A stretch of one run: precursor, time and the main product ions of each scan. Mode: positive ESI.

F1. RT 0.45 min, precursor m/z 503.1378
341.086	1.000
503.136	0.922
340.080	0.220
177.017	0.211
342.084	0.175
178.025	0.131
185.048	0.057
286.973	0.046

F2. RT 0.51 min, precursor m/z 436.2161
140.069	1.000
434.189	0.188
169.099	0.168
141.071	0.091
127.088	0.081
161.016	0.058
416.182	0.055
201.069	0.048
392.178	0.044
323.157	0.041

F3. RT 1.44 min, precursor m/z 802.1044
181.084	1.000
183.099	0.427
644.008	0.127
182.087	0.079
184.100	0.058
179.067	0.050

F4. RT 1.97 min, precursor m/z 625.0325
622.029	1.000
623.032	0.178
540.007	0.111
477.990	0.035
558.018	0.035
393.970	0.023
475.993	0.023
541.009	0.020

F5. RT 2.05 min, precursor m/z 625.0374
622.029	1.000
623.032	0.179
540.006	0.117
477.989	0.043
558.017	0.032
475.995	0.028
393.972	0.025
455.988	0.020

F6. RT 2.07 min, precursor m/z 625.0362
622.029	1.000
623.032	0.182
540.006	0.115
477.989	0.050
558.017	0.037
475.996	0.027
393.971	0.026
455.989	0.022

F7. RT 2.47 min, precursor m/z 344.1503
211.076	1.000
263.107	0.152
212.078	0.127
344.148	0.107
225.092	0.099
285.111	0.097
245.095	0.091
291.105	0.072
273.089	0.061
241.087	0.058
183.085	0.052
249.097	0.051
281.121	0.044
270.113	0.042
223.075	0.039
250.096	0.034
221.090	0.031
309.118	0.030

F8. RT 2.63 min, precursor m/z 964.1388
644.012	1.000
343.118	0.176
645.015	0.140
344.150	0.070
90.977	0.055

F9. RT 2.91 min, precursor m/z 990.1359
369.115	1.000
644.014	0.188
370.121	0.124
645.019	0.035
371.119	0.034
388.129	0.022

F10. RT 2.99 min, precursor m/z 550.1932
303.086	1.000
151.039	0.254
304.091	0.161
139.040	0.043
123.044	0.034
285.072	0.027
193.049	0.026
165.058	0.023
181.049	0.022

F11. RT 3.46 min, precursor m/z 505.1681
505.168	1.000
490.147	0.122
373.124	0.089
181.049	0.080
265.113	0.039
327.087	0.034

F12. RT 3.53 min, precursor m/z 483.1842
483.184	1.000
221.076	0.065
481.135	0.064
181.047	0.058
137.063	0.052
140.068	0.050
335.092	0.048

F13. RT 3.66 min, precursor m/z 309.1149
211.076	1.000
245.096	0.358
263.107	0.348
225.091	0.260
183.081	0.237
273.091	0.124
212.079	0.123
249.090	0.117
291.102	0.113
165.068	0.112
217.101	0.104
255.082	0.101
207.079	0.086
155.084	0.085
231.083	0.076
223.076	0.072
264.109	0.072
221.098	0.065

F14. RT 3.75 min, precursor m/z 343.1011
181.051	1.000
211.076	0.468
204.064	0.126
182.052	0.110
207.079	0.110
341.191	0.107
225.093	0.105
140.048	0.104
189.092	0.100
155.075	0.094
223.077	0.077
183.078	0.062
220.091	0.061
123.046	0.056
231.079	0.053

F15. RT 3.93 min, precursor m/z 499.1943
499.194	1.000
181.050	0.184
258.083	0.038
325.094	0.025
267.158	0.023
182.055	0.021
267.089	0.018
279.138	0.017
151.040	0.016
158.998	0.016
211.076	0.012
371.119	0.011
280.144	0.011
354.111	0.011
203.056	0.011
85.029	0.010
497.238	0.009
140.047	0.009

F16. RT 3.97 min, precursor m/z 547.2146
547.215	1.000
545.196	0.105
267.156	0.023
181.123	0.016
137.062	0.015
181.050	0.015
273.095	0.010
231.100	0.009
487.162	0.008
249.115	0.008

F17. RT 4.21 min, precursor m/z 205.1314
152.031	1.000
143.026	0.321
134.019	0.274
165.069	0.223
161.037	0.195
159.041	0.147
125.014	0.134
150.034	0.132
194.075	0.106
181.066	0.102
153.070	0.083
172.048	0.081
138.032	0.073
178.118	0.069
163.036	0.065
179.084	0.058
153.036	0.057
154.034	0.054

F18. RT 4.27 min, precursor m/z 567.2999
567.298	1.000
565.281	0.082
564.293	0.064
181.048	0.062
565.162	0.049
133.087	0.046
393.207	0.045
87.043	0.044
217.105	0.039
305.155	0.037
349.184	0.036
564.786	0.036
89.062	0.035
261.129	0.032
155.070	0.031
173.075	0.025
498.249	0.024
353.110	0.024

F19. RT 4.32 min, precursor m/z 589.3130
589.311	1.000
586.309	0.139
89.060	0.046
586.804	0.042
181.049	0.036
133.088	0.031
437.235	0.029
349.182	0.028
558.013	0.025
245.120	0.023
305.152	0.022
587.294	0.021
144.082	0.021
393.212	0.020
217.103	0.020
291.122	0.019
315.047	0.019
177.108	0.018

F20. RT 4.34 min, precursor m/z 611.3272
611.326	1.000
608.320	0.074
608.813	0.067
133.089	0.038
609.328	0.037
437.239	0.033
344.172	0.030
89.060	0.021
243.121	0.018
481.260	0.018
349.193	0.018
305.153	0.016
261.134	0.015
217.101	0.014
438.242	0.014
484.243	0.013
608.223	0.013
95.051	0.012

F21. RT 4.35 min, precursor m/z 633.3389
633.338	1.000
343.167	0.726
181.050	0.690
344.168	0.190
630.332	0.084
235.132	0.080
630.831	0.068
253.144	0.067
133.088	0.066
511.243	0.066
199.060	0.061
268.083	0.052
343.097	0.049
89.059	0.040
438.201	0.036
207.137	0.036
437.240	0.036
510.221	0.035

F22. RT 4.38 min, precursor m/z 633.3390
633.337	1.000
344.174	0.255
343.167	0.216
181.050	0.180
630.330	0.112
630.833	0.054
133.086	0.045
631.330	0.042
512.241	0.039
89.060	0.037
469.255	0.035
261.132	0.028
177.115	0.025
437.241	0.025
344.124	0.023
345.174	0.023
349.189	0.022
199.056	0.020

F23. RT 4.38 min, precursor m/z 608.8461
133.085	1.000
591.320	0.897
466.233	0.834
155.070	0.802
89.059	0.565
127.040	0.542
177.113	0.522
107.050	0.435
167.071	0.427
393.209	0.364
467.242	0.304

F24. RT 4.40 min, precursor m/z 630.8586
89.060	1.000
133.087	0.850
181.050	0.610
261.131	0.446
437.233	0.383
155.072	0.342
177.112	0.327
393.212	0.306
217.105	0.283
331.176	0.276
151.041	0.271
305.152	0.265
111.045	0.245
343.167	0.242
207.071	0.219
73.030	0.214
351.200	0.204
239.070	0.202

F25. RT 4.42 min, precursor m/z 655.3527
655.352	1.000
652.340	0.110
652.848	0.059
205.048	0.047
437.234	0.042
133.085	0.035
89.061	0.035
653.346	0.034
481.263	0.029
305.157	0.025
349.186	0.022
525.289	0.022
393.214	0.021
177.113	0.021
415.141	0.018
331.176	0.016
429.165	0.016
261.130	0.015

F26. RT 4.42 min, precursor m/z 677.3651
677.365	1.000
674.356	0.191
133.085	0.082
393.209	0.066
674.856	0.065
675.359	0.052
305.163	0.040
87.043	0.037
349.183	0.037
181.052	0.035
481.261	0.033
89.059	0.032
151.039	0.031

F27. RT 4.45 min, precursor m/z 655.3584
655.353	1.000
133.086	0.116
205.046	0.104
335.096	0.096
653.250	0.080
177.114	0.072
652.333	0.067
131.072	0.065
415.135	0.064
652.849	0.062
155.070	0.062
395.124	0.057
215.070	0.057
181.051	0.055
459.152	0.055
481.265	0.054
432.142	0.053
331.165	0.052

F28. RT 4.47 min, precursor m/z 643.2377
643.236	1.000
167.071	0.307
181.050	0.141
168.073	0.127
581.237	0.125
417.155	0.122
173.057	0.081
641.257	0.079
582.240	0.073
151.039	0.071
387.145	0.068
583.216	0.068
499.191	0.063
333.062	0.062
323.101	0.058
211.072	0.056
385.128	0.054

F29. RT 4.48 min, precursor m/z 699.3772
699.377	1.000
696.367	0.072
696.870	0.061
133.086	0.053
644.005	0.037
697.368	0.034
181.052	0.026
481.263	0.025
393.202	0.024
89.058	0.023
437.247	0.022
569.323	0.022
137.060	0.016
696.236	0.016
287.146	0.015

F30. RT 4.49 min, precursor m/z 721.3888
721.394	1.000
591.233	0.682
314.103	0.352
439.190	0.289
467.153	0.258
466.147	0.224
592.235	0.221
316.121	0.174
315.110	0.132
718.386	0.118
468.162	0.118
718.884	0.098
440.199	0.085
393.210	0.065
133.085	0.063
481.257	0.060
89.058	0.057
399.106	0.053

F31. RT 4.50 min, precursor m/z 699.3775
699.378	1.000
696.869	0.099
696.375	0.097
89.060	0.077
133.085	0.072
697.254	0.065
305.154	0.055
481.267	0.044
181.051	0.042
525.284	0.039
437.231	0.036
696.259	0.032
644.015	0.031
697.397	0.030

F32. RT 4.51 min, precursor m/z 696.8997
133.087	1.000
695.249	0.700
89.061	0.669
177.112	0.454
393.209	0.437
693.224	0.430
343.164	0.389
694.227	0.311
155.070	0.293
288.925	0.293
381.172	0.259

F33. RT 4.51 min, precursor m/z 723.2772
721.391	1.000
181.051	0.163
591.242	0.067
439.187	0.066
303.089	0.057
133.087	0.046
314.101	0.037
177.096	0.028
467.156	0.026
481.264	0.023
151.077	0.022
592.237	0.021

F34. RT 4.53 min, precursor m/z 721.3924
721.387	1.000
181.050	0.242
133.086	0.150
89.060	0.133
472.201	0.098
718.380	0.095
719.385	0.080
591.228	0.077
303.089	0.070
343.104	0.070
481.263	0.068
182.053	0.063
718.879	0.057
439.187	0.048
199.058	0.047
525.301	0.047
305.157	0.046
467.160	0.045

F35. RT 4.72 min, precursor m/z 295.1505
211.075	1.000
237.091	0.659
277.123	0.504
259.112	0.337
249.094	0.242
219.082	0.231
183.083	0.153
199.078	0.136
295.151	0.135
212.080	0.130
253.087	0.127
238.094	0.112
155.084	0.106
278.127	0.106
262.099	0.101
191.085	0.101
133.064	0.087
231.119	0.086

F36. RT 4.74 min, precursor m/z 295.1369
211.077	1.000
237.090	0.534
277.123	0.518
249.091	0.331
259.113	0.278
253.085	0.272
219.081	0.214
183.082	0.213
199.076	0.187
262.098	0.161
212.077	0.153
249.128	0.129
231.118	0.120
191.085	0.118
220.089	0.111
244.087	0.102
238.096	0.095
231.083	0.087

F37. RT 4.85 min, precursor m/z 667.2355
667.236	1.000
440.146	0.391
622.030	0.126
441.150	0.102
425.124	0.046
664.264	0.039
442.151	0.022
665.264	0.022
619.216	0.019
287.089	0.017
623.035	0.017
458.164	0.016
373.136	0.014
249.074	0.014
664.325	0.014
231.063	0.013
391.214	0.010
339.129	0.010

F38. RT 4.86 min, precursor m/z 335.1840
335.183	1.000

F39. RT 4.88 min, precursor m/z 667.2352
622.027	1.000
667.239	0.353
440.144	0.222
665.269	0.143
623.027	0.105
540.010	0.073
341.156	0.053
425.130	0.051
335.177	0.047
501.192	0.047

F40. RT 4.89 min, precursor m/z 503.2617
503.262	1.000
501.248	0.040
485.251	0.021
345.149	0.020
500.246	0.020
486.244	0.014

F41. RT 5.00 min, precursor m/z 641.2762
468.249	1.000
593.332	0.607
638.228	0.263
467.236	0.261
594.338	0.165
469.249	0.161
487.189	0.157
569.242	0.143
344.177	0.130
301.153	0.109
167.072	0.108
505.204	0.107
343.163	0.105
506.203	0.086
488.181	0.082
551.232	0.079
345.173	0.076
441.146	0.075

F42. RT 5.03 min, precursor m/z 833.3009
833.299	1.000
175.037	0.247
831.292	0.210
205.047	0.096
427.268	0.086
250.159	0.080
453.144	0.053
235.094	0.052
636.213	0.050
416.139	0.049
385.127	0.049
644.003	0.046

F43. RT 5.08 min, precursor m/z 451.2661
451.268	1.000
449.253	0.340
335.184	0.291
433.260	0.114
171.102	0.077
337.191	0.064
375.212	0.055

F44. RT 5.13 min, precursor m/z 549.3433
300.183	1.000
299.176	0.725
549.344	0.294
301.188	0.145
425.266	0.127
424.259	0.123
547.285	0.072
547.325	0.062
426.270	0.060
423.250	0.033
360.145	0.023
457.161	0.023
261.115	0.022
299.132	0.022
137.060	0.021
167.070	0.021
251.097	0.020

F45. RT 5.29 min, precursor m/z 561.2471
561.248	1.000
336.132	0.156
558.305	0.098
559.324	0.096
559.260	0.060
487.188	0.052
181.051	0.048

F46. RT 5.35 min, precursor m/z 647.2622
647.260	1.000
440.141	0.090
167.075	0.052

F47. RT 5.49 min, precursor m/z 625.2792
622.029	1.000
623.032	0.281
540.006	0.132
477.991	0.056
558.017	0.044
393.972	0.034
455.987	0.030
475.992	0.028
541.010	0.024

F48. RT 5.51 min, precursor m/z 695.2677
695.269	1.000
440.147	0.404
693.304	0.277
441.148	0.161
233.081	0.042
210.085	0.038
425.119	0.035
277.103	0.034
692.264	0.031
209.083	0.029

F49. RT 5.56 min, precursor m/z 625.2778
622.029	1.000
623.031	0.246
540.007	0.118
477.989	0.043
558.019	0.037
393.971	0.033
475.992	0.029
541.009	0.025
413.976	0.021
331.955	0.020
455.986	0.020

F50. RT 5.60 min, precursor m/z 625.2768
622.029	1.000
623.032	0.260
540.005	0.140
477.989	0.052
558.016	0.041
393.972	0.033
455.987	0.027
475.996	0.027
541.011	0.023
331.954	0.023

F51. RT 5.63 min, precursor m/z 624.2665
622.029	1.000
540.007	0.118
477.990	0.042
558.019	0.034
393.970	0.025
475.995	0.024
455.989	0.023

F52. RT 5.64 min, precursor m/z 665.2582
665.257	1.000
440.144	0.470
622.031	0.195
441.148	0.064
425.128	0.058
623.029	0.055
663.242	0.053
662.237	0.052
663.321	0.046
442.157	0.042
343.165	0.031
663.374	0.030

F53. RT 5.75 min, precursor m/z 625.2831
622.029	1.000
623.032	0.250
540.006	0.130
558.017	0.048
477.990	0.046
475.994	0.035
393.971	0.033
541.009	0.030
455.986	0.029
413.977	0.024

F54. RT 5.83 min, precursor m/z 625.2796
622.029	1.000
623.032	0.274
540.007	0.136
477.988	0.053
475.995	0.038
558.019	0.035
393.970	0.034
455.990	0.028
541.007	0.024
415.974	0.022
413.977	0.021

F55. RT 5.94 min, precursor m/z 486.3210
486.321	1.000
468.319	0.109
484.257	0.077
140.070	0.075
483.250	0.061
301.098	0.058
97.101	0.057
153.088	0.054
215.115	0.054

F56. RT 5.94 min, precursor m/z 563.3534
563.355	1.000
561.340	0.536
503.297	0.068
447.232	0.067
301.149	0.066
111.079	0.065
419.234	0.062
560.349	0.060
447.271	0.056
293.126	0.055

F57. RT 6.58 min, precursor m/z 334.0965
149.060	1.000
105.034	0.490
160.991	0.120
179.002	0.117
197.013	0.110
150.063	0.109
215.023	0.063
267.054	0.033
106.038	0.032

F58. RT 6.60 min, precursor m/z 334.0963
149.060	1.000
105.034	0.523
197.012	0.123
179.002	0.101
150.063	0.099
160.992	0.086
215.023	0.053
106.038	0.043
77.038	0.021
267.055	0.020

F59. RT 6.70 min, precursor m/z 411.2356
411.236	1.000
84.082	0.105
133.065	0.074
151.111	0.060
143.113	0.056
201.151	0.048

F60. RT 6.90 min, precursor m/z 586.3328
320.139	1.000
313.276	0.417
227.128	0.356
558.011	0.251
584.227	0.208
219.099	0.172
245.138	0.164
137.060	0.159
140.075	0.153
111.079	0.151
177.091	0.142
467.177	0.142

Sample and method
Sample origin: Homo sapiens
Acquired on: maXis
Study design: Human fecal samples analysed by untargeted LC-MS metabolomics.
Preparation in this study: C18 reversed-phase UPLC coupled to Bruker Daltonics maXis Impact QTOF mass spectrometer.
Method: C18 reversed-phase UPLC, Bruker maXis Impact QTOF
Material: feces
Project: ONR - Human- QTOF
Tags: human, fecal
